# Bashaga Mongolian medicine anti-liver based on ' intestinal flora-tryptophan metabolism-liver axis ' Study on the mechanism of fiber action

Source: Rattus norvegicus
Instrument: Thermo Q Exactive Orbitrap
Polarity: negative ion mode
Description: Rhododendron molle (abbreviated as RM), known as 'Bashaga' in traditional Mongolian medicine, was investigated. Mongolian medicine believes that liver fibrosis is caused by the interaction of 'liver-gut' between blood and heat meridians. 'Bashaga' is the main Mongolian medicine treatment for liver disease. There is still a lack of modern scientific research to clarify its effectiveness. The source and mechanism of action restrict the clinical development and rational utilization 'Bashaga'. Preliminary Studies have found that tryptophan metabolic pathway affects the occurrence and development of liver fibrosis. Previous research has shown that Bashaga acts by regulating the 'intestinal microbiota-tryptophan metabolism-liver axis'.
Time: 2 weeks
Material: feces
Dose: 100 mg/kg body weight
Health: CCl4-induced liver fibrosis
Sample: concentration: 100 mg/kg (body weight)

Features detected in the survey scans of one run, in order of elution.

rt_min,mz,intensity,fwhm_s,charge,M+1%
10.73,454.2259,1.3e5,9,-,-
10.73,253.1442,1.2e5,58,-,-
10.73,116.9324,9.9e4,21,-,-
10.73,314.8783,6.6e4,17,-,-
10.73,415.3213,6.3e4,15,-,-
10.73,747.3763,5.2e4,11,-,-
10.77,612.3322,1.3e5,9,-,-
10.77,323.8130,7.4e4,28,-,-
10.77,561.2884,6.0e4,9,-,-
10.77,340.2850,5.5e4,6,-,-
10.77,571.2723,5.2e4,15,-,-
10.77,477.3212,4.4e4,11,-,-
10.77,426.8005,4.3e4,13,-,-
10.77,408.7907,3.6e4,17,-,-
10.80,132.9221,6.3e5,24,-,-
10.80,352.2853,4.0e5,9,1,16
10.80,488.1355,2.5e5,17,-,-
10.80,389.3059,1.4e5,15,-,-
10.80,401.1630,1.2e5,6,-,-
10.80,134.8639,1.0e5,24,-,-
10.80,422.1319,8.1e4,9,-,-
10.80,511.2730,6.9e4,37,-,-
10.80,136.8619,6.1e4,9,-,-
10.80,529.3501,5.0e4,13,-,-
10.80,116.9606,4.3e4,15,-,-
10.80,452.9224,3.9e4,28,-,-
10.84,461.3634,3.2e5,15,1,31
10.84,302.9569,6.0e4,45,-,-
10.84,455.4012,4.6e4,28,-,-
10.84,348.9621,4.2e4,32,-,-
10.88,392.3162,5.2e5,9,1,29
10.88,461.3273,1.1e5,11,-,-
10.88,182.0062,3.7e4,39,-,-
10.91,101.9323,4.5e5,43,-,-
10.91,339.1478,3.4e5,9,-,-
10.91,360.1164,1.8e5,13,-,-
10.91,454.2263,1.7e5,6,-,-
10.91,509.0549,1.1e5,11,-,-
10.91,457.3329,7.6e4,11,-,-
10.91,180.8392,6.3e4,19,-,-
10.91,761.5204,5.1e4,71,-,-
10.91,116.9614,4.9e4,36,-,-
10.91,419.1534,4.2e4,11,-,-
10.91,265.0563,4.0e4,32,-,-
10.95,553.3198,3.1e5,15,1,40
10.95,555.2415,2.6e5,6,-,-
10.95,181.0708,2.0e5,127,-,-
10.95,663.3564,1.9e5,19,1,47
10.95,116.9237,1.5e5,45,-,-
10.95,370.9440,1.4e5,39,-,-
10.95,511.3082,1.4e5,15,1,32
10.95,265.9504,1.4e5,62,-,-
10.95,533.2913,1.3e5,41,-,-
10.95,431.1924,1.0e5,13,-,-
10.95,399.1840,9.6e4,6,-,-
10.95,538.3717,8.1e4,9,-,-
10.95,439.2463,7.2e4,15,-,-
10.95,346.9966,7.1e4,47,-,-
10.95,467.3110,7.0e4,39,-,-
10.95,180.9993,6.6e4,19,-,-
10.95,671.4357,5.6e4,11,-,-
10.95,149.0093,5.2e4,39,-,-
10.95,321.0071,4.4e4,15,-,-
10.95,627.4095,3.5e4,15,-,-
10.98,112.9843,6.4e5,125,-,-
10.98,398.1316,5.1e5,6,-,-
10.98,118.9255,4.5e5,60,-,-
10.98,299.2588,3.4e5,9,1,27
10.98,195.9967,3.2e5,69,-,-
10.98,395.1527,2.5e5,6,-,-
10.98,248.9601,2.1e5,60,-,-
10.98,400.1284,2.0e5,6,-,-
10.98,285.9666,1.8e5,32,-,-
10.98,316.9476,1.7e5,15,-,-
10.98,353.9540,1.7e5,37,-,-
10.98,194.9050,1.6e5,15,-,-
10.98,176.8423,1.5e5,21,-,-
10.98,328.0517,1.4e5,15,-,-
10.98,356.0466,1.4e5,17,-,-
10.98,521.3820,1.4e5,30,1,30
10.98,180.9721,1.3e5,39,-,-
10.98,160.9344,1.3e5,19,-,-
10.98,329.0277,1.2e5,15,-,-
10.98,136.0252,1.0e5,9,-,-
10.98,421.9417,8.8e4,9,-,-
10.98,384.9350,8.0e4,11,-,-
10.98,263.9848,8.0e4,41,-,-
10.98,178.8391,7.4e4,11,-,-
10.98,609.4719,6.2e4,11,-,-
10.98,134.9205,6.0e4,17,-,-
10.98,462.1412,5.9e4,9,-,-
10.98,438.9311,5.6e4,13,-,-
10.98,424.1557,5.3e4,6,-,-
10.98,159.9379,5.3e4,11,-,-
10.98,303.0297,3.3e4,13,-,-
10.98,153.0042,3.2e4,19,-,-
10.98,405.2310,3.1e4,11,-,-
11.02,602.2395,4.9e5,9,1,30
11.02,549.3640,4.6e5,6,-,-
11.02,115.9150,1.6e5,28,-,-
11.02,301.0328,1.3e5,19,-,-
11.02,116.9306,1.0e5,77,-,-
11.02,129.0123,1.0e5,56,-,-
11.02,441.2675,9.8e4,17,-,-
11.02,115.8863,9.1e4,17,-,-
11.02,613.4430,6.1e4,24,-,-
11.02,116.8936,5.7e4,32,-,-
11.02,689.5350,5.7e4,15,-,-
11.02,443.2465,5.3e4,11,-,-
11.02,467.3273,5.3e4,13,-,-
11.02,331.9722,5.1e4,26,-,-
11.02,331.0246,4.9e4,9,-,-
11.02,323.9089,4.9e4,47,-,-
11.05,473.3630,1.7e5,17,1,49
11.05,458.2940,1.7e5,9,-,-
11.05,543.3321,1.6e5,15,-,-
11.05,499.3078,1.5e5,17,-,-
11.05,573.2884,7.8e4,13,-,-
11.05,137.0092,7.7e4,36,-,-
11.05,539.3388,6.3e4,9,-,-
11.05,538.3379,5.8e4,9,-,-
11.05,574.2904,5.5e4,9,-,-
11.09,129.9745,6.1e5,103,-,-
11.09,575.2675,5.9e5,11,1,34
11.09,417.3371,5.2e5,19,-,-
11.09,365.2362,7.6e4,17,-,-
11.09,513.2886,5.7e4,19,-,-
11.09,469.9123,5.5e4,45,-,-
11.09,522.2965,5.5e4,24,-,-
11.09,199.9108,5.0e4,54,-,-
11.09,280.9749,5.0e4,24,-,-
11.09,200.8506,4.2e4,21,-,-
11.13,463.3790,1.1e5,21,-,-
11.13,454.2263,1.1e5,6,-,-
11.13,524.3587,5.2e4,11,-,-
11.16,505.3743,2.3e5,11,-,-
11.16,765.5656,1.2e5,9,-,-
11.16,251.0921,3.3e4,28,-,-
11.20,521.2938,1.7e5,28,-,-
11.20,121.9427,8.4e4,56,-,-
11.20,268.7787,6.7e4,15,-,-
11.20,541.3195,6.3e4,39,-,-
11.20,418.9150,5.8e4,15,-,-
11.20,539.3041,5.0e4,26,-,-
11.20,226.9086,4.9e4,13,-,-
11.20,700.9069,3.9e4,62,-,-
11.20,475.2879,3.4e4,30,-,-
11.23,631.5257,2.9e5,30,1,36
11.23,461.3634,2.8e5,15,1,32
11.23,134.8954,2.5e5,15,-,-
11.23,119.9456,2.1e5,103,-,-
11.23,137.0232,1.8e5,39,-,-
11.23,614.5357,1.7e5,21,1,43
11.23,495.3144,1.4e5,32,-,-
11.23,350.9278,1.1e5,24,-,-
11.23,412.2885,1.1e5,9,-,-
11.23,363.9869,8.5e4,73,-,-
11.23,282.9405,6.0e4,43,-,-
11.23,505.2991,6.0e4,36,-,-
11.23,415.3213,5.9e4,19,-,-
11.23,404.9245,4.1e4,15,-,-
11.27,429.1732,4.0e5,9,1,31
11.27,591.4623,2.9e5,32,1,41
11.27,549.3635,1.1e5,9,-,-
11.27,367.9179,9.8e4,43,-,-
11.27,439.3787,9.3e4,15,-,-
11.27,115.9533,7.9e4,41,-,-
11.27,295.9225,7.0e4,30,-,-
11.27,435.9054,6.7e4,17,-,-
11.27,340.8990,5.3e4,11,-,-
11.27,117.0179,4.4e4,62,-,-
11.27,503.8930,3.4e4,21,-,-
11.27,532.9251,3.4e4,43,-,-
11.30,271.2277,1.8e5,11,-,-
11.30,202.9054,1.1e5,53,-,-
11.30,367.2638,1.0e5,9,-,-
11.30,367.1581,5.8e4,11,-,-
11.30,762.5314,5.3e4,41,-,-
11.30,525.2886,4.9e4,15,-,-
11.30,220.8456,4.5e4,17,-,-
11.30,297.8882,4.3e4,26,-,-
11.30,604.5075,4.2e4,13,-,-
11.30,561.2881,4.0e4,17,-,-
11.30,212.9102,4.0e4,28,-,-
11.30,785.5768,3.9e4,32,-,-
11.34,567.4623,3.8e5,6,-,-
11.34,222.8401,2.9e5,38,-,-
11.34,489.3580,2.2e5,9,-,-
11.34,284.8409,1.7e5,36,-,-
11.34,286.8834,1.4e5,49,-,-
11.34,387.9345,8.6e4,45,-,-
11.34,408.7906,6.9e4,26,-,-
11.34,748.9303,5.6e4,17,-,-
11.34,393.8430,5.4e4,13,-,-
11.34,352.9053,5.2e4,15,-,-
11.34,214.9526,5.0e4,26,-,-
11.34,426.8010,4.5e4,19,-,-
11.34,686.4648,4.1e4,15,-,-
11.37,402.3010,3.5e5,11,-,-
11.37,517.2619,1.9e5,11,-,-
11.37,519.2784,6.9e4,17,1,31
11.37,478.8205,4.2e4,28,-,-
11.41,463.3428,5.5e5,9,1,26
11.41,485.3247,1.7e5,11,-,-
11.41,602.2391,1.3e5,11,-,-
11.41,324.2541,1.2e5,11,-,-
11.41,223.8402,7.1e4,34,-,-
11.41,502.3148,6.6e4,9,-,-
11.45,443.3156,5.8e4,11,-,-
11.45,511.7790,3.4e4,9,-,-
11.48,380.3166,3.3e5,9,1,17
11.48,468.2416,1.9e5,6,-,-
11.48,535.2730,1.1e5,13,-,-
11.48,431.3125,1.1e5,13,-,-
11.48,269.2119,8.7e4,13,-,-
11.48,429.3368,6.6e4,17,-,-
11.48,238.8352,5.5e4,30,-,-
11.48,266.9844,5.0e4,24,-,-
11.48,654.7878,4.1e4,11,-,-
11.48,467.8432,3.4e4,11,-,-
11.48,231.8988,3.3e4,28,-,-
11.52,499.3097,2.8e5,26,-,-
11.52,479.2833,2.3e5,17,1,26
11.52,371.8609,2.0e5,62,-,-
11.52,314.8784,1.8e5,21,-,-
11.52,323.8129,1.0e5,32,-,-
11.52,374.8794,9.6e4,45,-,-
11.52,481.2989,8.9e4,24,-,-
11.52,310.8414,7.2e4,34,-,-
11.52,227.9058,6.6e4,15,-,-
11.52,397.8132,6.6e4,17,-,-
11.52,106.0397,5.9e4,24,-,-
11.52,635.2581,5.8e4,28,-,-
11.52,332.9318,5.0e4,47,-,-
11.52,351.9621,4.0e4,19,-,-
11.52,314.8343,3.9e4,26,-,-
11.52,584.2874,3.6e4,15,-,-
11.52,219.8245,3.4e4,15,-,-
11.55,201.8581,4.7e5,45,-,-
11.55,198.8635,2.1e5,43,-,-
11.55,313.8359,1.7e5,36,-,-
11.55,543.3356,1.4e5,15,-,-
11.55,255.7907,1.2e5,13,-,-
11.55,202.8564,1.1e5,45,-,-
11.55,484.8337,1.0e5,21,-,-
11.55,186.9105,8.7e4,28,-,-
11.55,183.9158,5.0e4,17,-,-
11.55,285.8411,5.0e4,30,-,-
11.55,482.3023,4.7e4,15,-,-
11.55,711.7705,4.7e4,26,-,-
11.59,545.2571,3.0e5,11,1,47
11.59,299.2588,2.6e5,19,1,20
11.59,530.3092,2.6e5,9,-,-
11.59,253.7935,1.8e5,11,-,-
11.59,153.8674,1.7e5,47,-,-
11.59,456.8386,1.6e5,43,-,-
11.59,197.8071,1.2e5,17,-,-
11.59,467.3119,7.9e4,15,-,-
11.59,134.8877,6.9e4,30,-,-
11.59,199.8042,5.8e4,15,-,-
11.62,405.1734,4.1e5,11,1,26
11.62,236.8165,3.5e5,21,-,-
11.62,235.8194,2.1e5,26,-,-
11.62,115.9151,2.0e5,53,-,-
11.62,596.2869,1.5e5,15,-,-
11.62,490.1508,1.4e5,13,-,-
11.62,118.8983,1.4e5,24,-,-
11.62,218.8242,1.2e5,30,-,-
11.62,199.8501,1.2e5,60,-,-
11.62,760.5172,1.1e5,77,-,-
11.62,232.8249,1.0e5,24,-,-
11.62,379.1577,9.2e4,6,-,-
11.62,500.3128,9.0e4,19,-,-
11.62,237.8166,8.0e4,15,-,-
11.62,481.3318,7.6e4,11,-,-
11.62,134.8514,6.9e4,13,-,-
11.62,120.8954,6.5e4,13,-,-
11.62,220.8216,5.5e4,17,-,-
11.62,477.3042,5.1e4,17,-,-
11.62,200.8512,3.6e4,30,-,-
11.66,497.2940,4.5e5,11,1,25
11.66,431.1891,3.4e5,9,-,-
11.66,527.2829,2.0e5,8,-,-
11.66,150.8884,2.0e5,13,-,-
11.66,495.2783,1.6e5,19,1,37
11.66,178.8428,1.6e5,28,-,-
11.66,550.2816,1.5e5,68,-,-
11.66,204.9312,1.5e5,11,-,-
11.66,155.8645,1.5e5,41,-,-
11.66,461.3600,1.4e5,11,-,-
11.66,589.4465,1.3e5,28,-,-
11.66,471.2626,1.2e5,13,-,-
11.66,528.2415,1.2e5,8,-,-
11.66,180.8412,1.2e5,13,-,-
11.66,195.8101,1.1e5,21,-,-
11.66,145.9176,8.4e4,30,-,-
11.66,444.3693,8.4e4,11,-,-
11.66,130.9277,7.8e4,71,-,-
11.66,158.9380,7.6e4,11,-,-
11.66,245.0023,7.3e4,26,-,-
11.66,452.8957,6.6e4,15,-,-
11.66,220.8725,6.0e4,8,-,-
11.66,511.2751,5.0e4,11,-,-
11.66,295.2276,3.5e4,11,-,-
11.66,405.2307,3.4e4,15,-,-
11.66,326.8342,3.1e4,26,-,-
11.69,394.3322,6.1e5,15,1,31
11.69,353.1635,3.9e5,13,-,-
11.69,142.9278,3.8e5,75,-,-
11.69,428.3163,3.2e5,9,-,-
11.69,457.3280,3.1e5,17,-,-
11.69,264.9443,2.9e5,11,-,-
11.69,494.2575,2.8e5,17,-,-
11.69,138.8888,2.3e5,23,-,-
11.69,146.9206,2.1e5,9,-,-
11.69,177.9075,1.8e5,21,-,-
11.69,133.9223,1.6e5,71,-,-
11.69,491.3129,1.4e5,6,-,-
11.69,259.9500,1.4e5,13,-,-
11.69,176.8423,1.2e5,13,-,-
11.69,216.9439,1.1e5,9,-,-
11.69,202.9281,1.1e5,28,-,-
11.69,194.9050,8.6e4,21,-,-
11.69,289.9020,8.2e4,6,-,-
11.69,160.9343,8.0e4,11,-,-
11.69,204.9239,6.7e4,15,-,-
11.69,152.8854,6.5e4,11,-,-
11.73,299.9306,9.9e4,45,-,-
11.73,115.9249,8.4e4,75,-,-
11.73,459.8573,7.2e4,32,-,-
11.73,544.8343,7.0e4,30,-,-
11.73,200.9539,7.0e4,15,-,-
11.73,537.3247,6.5e4,13,-,-
11.73,482.9284,5.4e4,13,-,-
11.77,541.8160,1.4e5,36,-,-
11.77,626.7929,8.1e4,43,-,-
11.77,244.8482,6.2e4,15,-,-
11.77,356.9562,5.5e4,13,-,-
11.77,115.9060,3.3e4,23,-,-
11.80,482.3484,4.6e5,11,1,41
11.80,465.3578,3.7e5,9,1,38
11.80,519.2775,2.7e5,9,-,-
11.80,455.3293,1.3e5,9,-,-
11.80,458.3312,5.3e4,15,-,-
11.84,115.9160,1.9e5,21,-,-
11.87,162.9126,5.1e5,38,1,18
11.87,159.9180,2.7e5,32,-,-
11.87,102.9306,2.4e5,47,-,-
11.87,507.3146,1.8e5,30,1,49
11.87,417.3371,1.7e5,8,-,-
11.87,116.9235,1.7e5,21,-,-
11.87,146.9586,1.2e5,36,-,-
11.87,115.8865,1.2e5,38,-,-
11.87,455.3530,1.0e5,9,-,-
11.87,615.4948,9.7e4,8,-,-
11.87,600.5204,8.6e4,19,-,-
11.87,180.9994,7.1e4,28,-,-
11.87,173.9251,6.7e4,15,-,-
11.87,200.8854,5.9e4,8,-,-
11.91,617.5102,5.2e5,9,1,27
11.91,379.1791,2.2e5,13,-,-
11.91,545.2935,1.5e5,13,-,-
11.91,163.9108,1.4e5,45,-,-
11.91,573.4516,9.6e4,21,-,-
11.91,136.0252,8.3e4,15,-,-
11.91,525.2882,7.6e4,6,-,-
11.91,636.4468,6.9e4,13,-,-
11.91,509.2935,6.7e4,13,-,-
11.91,147.0125,6.4e4,9,-,-
11.91,654.4567,6.4e4,13,-,-
11.91,574.4522,6.2e4,21,-,-
11.94,160.0239,3.6e5,15,-,-
11.94,521.2572,2.9e5,11,1,25
11.94,248.9214,2.6e5,34,-,-
11.94,115.9151,2.6e5,19,-,-
11.94,587.4999,1.2e5,13,-,-
11.94,221.8739,1.0e5,26,-,-
11.94,187.9409,8.9e4,11,-,-
11.94,382.3323,8.8e4,13,-,-
11.94,163.0251,7.0e4,17,-,-
11.94,171.9095,6.8e4,23,-,-
11.94,161.8835,6.7e4,15,-,-
11.94,539.3041,6.6e4,15,-,-
11.94,149.0093,6.6e4,9,-,-
11.94,153.0042,6.2e4,11,-,-
11.94,410.1759,5.9e4,13,-,-
11.94,116.0339,5.2e4,11,-,-
11.94,167.9306,5.1e4,32,-,-
11.94,188.9487,5.1e4,11,-,-
11.98,121.0282,3.9e5,13,-,-
11.98,137.0092,3.2e5,24,-,-
11.98,216.8797,2.9e5,15,-,-
11.98,115.9236,2.5e5,79,-,-
11.98,328.0519,2.5e5,13,-,-
11.98,356.0467,2.4e5,17,-,-
11.98,218.8758,1.5e5,15,-,-
11.98,400.1473,1.1e5,17,-,-
11.98,115.9525,1.1e5,32,-,-
11.98,463.1595,9.7e4,9,-,-
11.98,216.9439,9.7e4,15,-,-
